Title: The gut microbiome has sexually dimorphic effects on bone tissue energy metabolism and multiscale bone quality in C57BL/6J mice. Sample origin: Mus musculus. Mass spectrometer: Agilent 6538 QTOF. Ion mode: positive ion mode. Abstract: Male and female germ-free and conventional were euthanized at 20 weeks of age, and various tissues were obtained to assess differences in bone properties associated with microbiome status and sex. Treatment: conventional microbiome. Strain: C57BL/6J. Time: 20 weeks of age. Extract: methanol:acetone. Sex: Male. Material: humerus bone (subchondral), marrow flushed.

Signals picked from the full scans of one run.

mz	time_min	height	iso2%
139.121	0.52	3.6e3	-
162.012	0.52	2.6e3	-
135.102	0.52	2.6e3	-
245.095	0.52	2.3e3	-
320.949	0.52	1.2e3	-
121.086	0.55	4.9e3	-
101.114	0.55	3.1e3	-
192.155	0.55	1.9e3	-
163.125	0.55	1.8e3	-
331.204	0.55	1.5e3	-
184.977	0.57	6.7e3	-
144.977	0.57	4.4e3	-
295.147	0.57	3.1e3	-
104.958	0.57	1.9e3	-
319.145	0.59	3.4e3	-
270.969	0.59	3.4e3	-
282.277	0.59	1.5e3	-
132.984	0.61	8.1e3	-
130.155	0.61	4.1e3	-
106.062	0.61	2.5e3	-
133.956	0.61	1.9e3	-
296.091	0.61	1.4e3	-
507.324	0.61	1.4e3	-
227.027	0.61	1.0e3	-
369.252	0.64	1.7e3	-
262.129	0.64	1.6e3	-
177.010	0.64	1.6e3	-
315.088	0.64	1.4e3	-
165.009	0.64	1.3e3	-
289.119	0.66	2.7e3	-
355.141	0.66	2.4e3	-
288.150	0.66	2.2e3	-
349.176	0.66	2.1e3	-
176.025	0.66	2.0e3	-
146.999	0.66	1.7e3	-
189.044	0.66	1.4e3	-
158.013	0.66	1.2e3	-
214.136	0.68	6.4e3	-
198.121	0.68	2.6e3	-
190.039	0.68	2.4e3	-
227.158	0.68	1.6e3	-
104.133	0.68	1.2e3	-
267.113	0.68	1.0e3	-
295.087	0.71	7.4e3	-
162.008	0.71	2.6e3	-
431.060	0.71	2.4e3	-
233.072	0.71	2.2e3	-
136.045	0.71	2.0e3	-
104.104	0.71	1.6e3	-
123.154	0.71	1.4e3	-
437.183	0.71	1.3e3	-
141.134	0.71	1.3e3	-
241.039	0.71	1.2e3	-
261.128	0.73	8.0e3	-
118.120	0.73	3.9e3	-
189.010	0.75	1.5e3	-
667.360	0.91	6.8e3	-
301.122	2.02	8.1e3	-
957.525	2.25	7.3e3	-
991.606	2.27	8.1e3	-
629.339	2.27	8.0e3	-
956.637	2.41	8.2e3	-
753.826	2.41	7.5e3	-
928.606	2.43	7.6e3	-
770.812	2.45	8.0e3	-
160.127	2.45	8.0e3	-
949.537	2.45	8.0e3	-
573.824	2.45	7.1e3	-
396.904	2.48	8.2e3	-
344.222	2.50	8.3e3	-
838.804	2.50	6.4e3	-
600.860	2.52	8.2e3	-
668.844	2.52	7.8e3	-
583.873	2.54	8.5e3	-
804.819	2.54	6.5e3	-
379.913	2.57	8.2e3	-
736.831	2.57	7.6e3	-
651.855	2.59	7.9e3	-
685.350	2.59	6.8e3	-
719.843	2.59	6.8e3	-
407.014	2.70	7.7e3	-
217.103	2.82	8.4e3	-
316.980	2.95	7.7e3	-
231.243	2.95	7.7e3	-
338.958	2.95	7.4e3	-
358.176	2.98	8.3e3	-
147.087	2.98	7.4e3	-
400.334	2.98	7.2e3	-
231.249	3.00	8.3e3	-
1065.641	3.07	6.6e3	-
617.340	3.09	7.8e3	-
503.235	3.11	5.8e3	-
234.976	3.18	7.5e3	-
598.391	3.23	7.4e3	-
305.154	3.23	6.1e3	-
581.321	3.25	8.3e3	-
519.823	3.25	5.9e3	-
221.035	3.29	7.6e3	-
431.002	3.32	8.4e3	-
243.936	3.32	6.3e3	-
